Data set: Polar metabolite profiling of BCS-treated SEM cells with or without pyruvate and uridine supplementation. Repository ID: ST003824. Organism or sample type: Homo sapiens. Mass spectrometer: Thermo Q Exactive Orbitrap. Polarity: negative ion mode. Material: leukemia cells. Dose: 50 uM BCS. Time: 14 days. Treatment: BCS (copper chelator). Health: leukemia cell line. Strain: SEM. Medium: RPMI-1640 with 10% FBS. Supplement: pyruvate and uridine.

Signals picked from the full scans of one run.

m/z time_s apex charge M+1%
321.984 367 1.3e6 - -
129.019 369 1.3e7 - -
85.029 369 1.6e6 - -
233.030 371 4.0e6 - -
142.999 371 3.3e6 1 6
130.087 371 2.8e6 - -
362.993 375 3.9e7 - -
555.021 375 3.8e6 1 22
245.015 375 3.6e6 - -
537.008 375 1.9e6 - -
89.024 381 1.2e7 - -
351.012 382 5.8e6 1 17
276.016 382 4.4e6 - -
289.037 382 1.4e6 - -
89.024 388 1.1e7 - -
726.996 390 8.4e6 1 33
275.013 391 3.4e7 - -
363.996 391 5.7e6 - -
277.009 391 1.5e6 - -
257.981 393 1.0e7 1 13
129.019 396 5.2e6 - -
394.965 399 8.8e7 1 17
257.981 399 1.2e7 1 13
306.985 399 7.9e6 - -
138.986 399 2.0e6 - -
152.989 400 2.2e6 1 7
790.942 402 4.3e6 1 39
129.019 405 4.7e6 - -
394.965 409 1.0e8 1 17
257.981 409 2.3e7 1 14
306.985 409 1.1e7 1 12
790.942 409 5.2e6 1 35
138.986 409 3.1e6 - -
229.986 409 1.6e6 1 14
426.937 409 1.3e6 1 13
257.981 414 4.5e6 1 13
129.019 420 5.0e6 - -
394.966 423 4.0e7 1 18
306.985 423 3.6e6 1 13
257.981 423 2.9e6 1 14
173.009 425 7.9e6 1 6
257.981 428 2.0e6 1 14
146.046 431 2.5e6 - -
321.001 432 2.9e6 1 15
364.991 432 1.2e8 1 17
128.035 432 2.4e7 1 6
172.025 432 3.3e6 1 7
165.996 432 2.5e6 1 8
121.029 434 1.4e6 - -
274.000 435 6.3e6 1 13
122.085 435 1.4e6 - -
391.033 437 1.3e7 1 14
390.036 437 3.2e6 - -
230.010 437 1.9e6 1 10
383.047 438 7.4e6 1 14
191.020 438 3.1e7 1 7
129.019 438 2.0e7 1 6
335.017 438 1.6e7 1 15
333.019 438 7.2e6 1 16
289.029 438 3.1e6 1 14
242.028 440 1.6e6 1 15
257.981 441 3.6e6 1 14
114.056 443 5.7e6 1 5
168.012 443 2.4e6 - -
181.992 443 2.1e6 - -
261.061 446 3.9e6 1 11
167.005 447 3.4e6 1 7
105.019 449 2.1e6 1 3
394.965 450 6.1e7 1 16
257.981 450 1.5e7 1 13
364.991 450 6.9e6 1 15
306.985 450 6.1e6 1 11
138.986 450 2.0e6 - -
152.989 450 2.0e6 - -
89.024 450 1.8e6 - -
169.992 450 1.4e6 - -
180.067 453 1.7e6 1 9
206.031 453 1.3e6 1 6
190.094 455 2.8e6 - -
394.965 458 5.2e7 1 17
257.981 458 8.7e6 1 13
306.985 458 5.4e6 1 11
364.991 458 2.3e6 - -
219.175 459 1.7e6 - -
91.022 462 2.1e6 1 2
91.022 470 2.4e6 - -
103.004 476 2.2e6 - -
130.014 477 2.4e6 1 4
89.024 477 1.4e6 - -
363.038 480 3.1e6 1 13
94.981 482 2.9e6 - -
381.049 483 1.7e6 1 13
89.024 485 1.5e6 - -
111.009 487 2.1e6 - -
335.042 488 2.4e7 1 10
103.004 488 1.4e7 - -
334.047 488 5.9e6 - -
355.052 491 4.8e6 1 14
337.058 491 4.2e6 1 10
163.025 491 6.5e7 1 5
307.048 493 1.8e7 1 11
165.040 493 1.7e7 1 6
306.051 493 4.4e6 - -
138.020 493 3.1e6 - -
135.030 496 7.7e7 1 4
279.053 496 2.6e7 1 9
245.043 496 6.5e6 1 6
278.056 496 6.2e6 - -
327.057 496 4.3e6 1 12
309.063 496 4.3e6 1 12
173.009 497 9.3e6 1 7
129.019 497 6.9e6 - -
208.986 497 6.3e6 1 7
320.998 497 3.8e6 1 7
316.991 497 1.7e6 1 9
115.003 497 1.4e6 - -
226.996 498 4.1e7 1 7
142.999 499 1.1e7 1 5
99.009 499 5.0e6 1 4
226.012 499 2.4e6 1 9
87.009 499 2.0e6 - -
88.040 501 1.8e6 - -
145.014 503 2.8e8 1 6
115.004 503 7.5e6 1 4
174.041 503 4.9e6 1 7
99.009 503 4.9e6 - -
96.970 503 4.4e6 - -
214.996 503 4.2e6 1 5
180.991 503 3.2e6 - -
161.009 503 3.1e6 - -
291.036 503 2.4e6 1 13
71.014 503 2.2e6 - -
337.041 503 2.0e6 1 19
88.004 503 1.9e6 - -
105.019 503 1.4e6 - -
190.036 504 1.5e7 1 7
98.967 504 1.9e6 - -
391.032 506 4.2e6 1 12
383.047 506 1.9e6 1 15
390.048 506 1.7e6 1 13
379.033 506 1.6e6 1 12
138.020 507 3.1e6 - -
89.024 510 2.1e6 - -
94.980 520 3.4e6 - -
195.051 523 3.1e6 1 6
130.051 523 1.4e6 - -
165.040 524 2.4e7 1 6
339.074 524 5.5e6 1 12
365.054 524 2.9e6 - -
91.022 524 2.6e6 1 2
338.078 524 1.4e6 - -
168.012 527 5.1e6 1 8
138.020 527 2.7e6 - -
88.040 533 1.5e6 - -
89.024 535 1.9e6 - -
367.052 536 9.3e6 1 14
375.038 536 5.6e6 1 13
393.048 536 2.2e6 1 12
189.004 536 2.2e6 - -
374.041 536 1.6e6 - -
365.036 537 1.5e6 - -
71.014 538 1.7e6 - -
229.976 539 1.7e6 - -
175.031 542 2.3e7 - -
124.007 542 1.7e7 1 3
300.039 542 8.5e6 1 11
394.965 542 7.9e6 1 16
174.017 542 5.9e6 - -
406.008 542 3.4e6 1 17
175.016 543 2.1e7 - -
175.013 543 6.7e6 - -
175.037 543 5.6e6 - -
71.014 543 4.2e6 - -
177.029 545 3.8e7 - -
175.035 545 9.2e6 - -
116.007 545 4.0e6 - -
174.959 545 3.1e6 - -
353.062 545 3.0e6 - -
86.000 545 2.5e6 - -
175.010 546 3.6e6 - -
174.998 546 1.5e6 - -
115.003 548 8.2e7 - -
175.025 549 3.3e9 1 7
87.009 549 1.9e7 - -
71.014 549 3.7e6 - -
131.035 549 1.5e6 - -
351.057 552 9.1e7 1 13
175.033 552 2.4e7 - -
394.965 553 1.3e7 1 17
174.964 554 1.1e7 - -
127.004 554 6.4e6 - -
113.024 554 5.9e6 - -
360.046 554 4.0e6 - -
178.032 554 3.1e6 - -
375.002 554 3.1e6 1 15
112.988 554 1.8e6 - -
253.002 554 1.7e6 - -
373.039 555 5.2e6 - -
175.017 555 2.1e7 - -
331.072 555 4.8e6 - -
